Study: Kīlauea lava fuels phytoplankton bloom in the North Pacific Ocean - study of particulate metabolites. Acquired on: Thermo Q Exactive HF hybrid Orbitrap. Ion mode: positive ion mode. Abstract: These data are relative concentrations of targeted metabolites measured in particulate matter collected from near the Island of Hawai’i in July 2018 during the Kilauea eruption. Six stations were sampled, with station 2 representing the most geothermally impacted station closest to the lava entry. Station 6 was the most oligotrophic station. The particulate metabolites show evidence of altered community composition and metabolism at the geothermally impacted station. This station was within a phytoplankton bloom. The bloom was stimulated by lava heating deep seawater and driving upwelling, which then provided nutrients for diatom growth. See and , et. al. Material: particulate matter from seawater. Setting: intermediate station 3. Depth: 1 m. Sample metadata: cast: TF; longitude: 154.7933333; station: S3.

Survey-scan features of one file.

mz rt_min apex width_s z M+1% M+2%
101.0534 0.87 1.1e5 9 - - -
330.8630 0.87 9.9e4 3 - - -
212.0741 0.87 6.2e5 61 - - -
125.0791 0.87 5.2e5 2 - - -
120.0238 0.87 3.6e5 3 - - -
125.0963 0.87 2.5e5 38 - - -
97.0845 0.87 2.3e5 1 - - -
177.0580 0.87 2.2e5 2 - - -
127.0755 0.87 2.0e5 61 - - -
216.0951 0.87 9.8e4 12 - - -
249.9457 0.87 9.8e4 2 - - -
190.1439 0.88 9.0e5 2 - - -
228.1344 0.88 5.3e5 2 - - -
168.5650 0.88 3.2e5 37 - - -
152.0707 0.88 3.0e5 2 - - -
105.0037 0.88 3.0e5 3 - - -
113.0601 0.88 2.6e5 5 - - -
120.9811 0.88 2.3e5 17 - - -
613.1599 0.88 2.0e5 1 - - -
109.1016 0.88 1.8e5 41 - - -
203.1391 0.88 1.4e5 1 - - -
221.9422 0.88 9.0e4 1 - - -
197.9918 0.88 8.7e4 2 - - -
90.9482 0.88 7.1e4 1 - - -
97.0765 0.88 8.7e5 2 - - -
172.1332 0.88 7.9e5 2 - - -
369.1271 0.88 5.0e5 1 - - -
179.1285 0.88 5.0e5 2 - - -
102.9707 0.88 4.8e5 135 - - -
348.0706 0.88 2.8e5 2 - - -
262.8880 0.88 2.0e5 24 - - -
125.0599 0.88 1.8e5 19 - - -
97.0653 0.88 1.7e5 90 - - -
148.0275 0.88 1.3e5 18 - - -
107.0860 0.88 1.2e5 14 - - -
102.1282 0.88 1.0e5 1 - - -
127.1120 0.88 8.4e4 19 - - -
151.9375 0.88 7.7e4 2 - - -
130.0501 0.89 7.7e5 2 - - -
101.1078 0.89 7.1e5 2 - - -
182.1177 0.89 6.4e5 2 - - -
184.1333 0.89 6.1e5 2 - - -
158.1541 0.89 4.7e5 2 - - -
260.1970 0.89 4.0e5 2 - - -
196.1446 0.89 4.0e5 1 - - -
373.0986 0.89 3.9e5 1 - - -
345.0461 0.89 3.8e5 1 - - -
173.1001 0.89 3.0e5 1 - - -
206.0758 0.89 3.0e5 1 - - -
202.1075 0.89 2.4e5 1 - - -
99.0445 0.89 1.8e5 11 - - -
192.0787 0.89 1.8e5 1 - - -
212.1282 0.89 1.7e5 1 - - -
110.0605 0.89 1.4e5 3 - - -
130.0864 0.89 1.0e5 4 - - -
180.1363 0.89 6.2e5 2 - - -
242.1501 0.89 4.5e5 2 - - -
317.1345 0.89 4.1e5 2 - - -
489.1909 0.89 3.9e5 2 - - -
210.1238 0.89 3.0e5 2 - - -
183.0766 0.89 3.0e5 1 - - -
229.1548 0.89 2.9e5 2 - - -
257.1133 0.89 2.6e5 1 - - -
101.0602 0.89 2.4e5 17 - - -
126.0664 0.89 1.9e5 1 - - -
213.1235 0.89 1.7e5 2 - - -
262.9428 0.89 1.3e5 3 - - -
359.2657 0.89 1.2e5 2 - - -
241.0295 0.89 1.1e5 2 - - -
108.0812 0.89 1.1e5 6 - - -
221.0843 0.90 7.6e5 2 - - -
202.1802 0.90 6.7e5 2 - - -
246.9636 0.90 5.5e5 2 - - -
244.0137 0.90 4.9e5 2 - - -
127.0326 0.90 4.0e5 2 - - -
308.9543 0.90 3.9e5 2 - - -
218.1388 0.90 3.8e5 2 - - -
122.0603 0.90 2.9e5 5 - - -
224.9817 0.90 2.3e5 2 - - -
179.0165 0.90 2.2e5 2 - - -
306.0044 0.90 1.9e5 3 - - -
137.0591 0.90 1.7e5 2 - - -
311.0567 0.90 1.7e5 1 - - -
260.9458 0.90 1.7e5 2 - - -
229.0791 0.90 1.6e5 2 - - -
248.9606 0.90 1.6e5 3 - - -
198.0075 0.90 1.6e5 2 - - -
231.0266 0.90 1.6e5 2 - - -
159.0653 0.90 1.5e5 1 - - -
239.0337 0.90 9.7e4 6 - - -
376.9292 0.90 8.9e4 1 - - -
147.9898 0.90 7.6e4 63 - - -
186.0550 0.91 8.5e5 2 1 11 -
232.0605 0.91 7.9e5 2 - - -
209.0446 0.91 7.4e5 2 - - -
191.0339 0.91 5.5e5 2 - - -
270.1813 0.91 4.0e5 2 - - -
162.9979 0.91 3.5e5 2 - - -
243.0592 0.91 3.2e5 2 - - -
184.9798 0.91 2.9e5 2 - - -
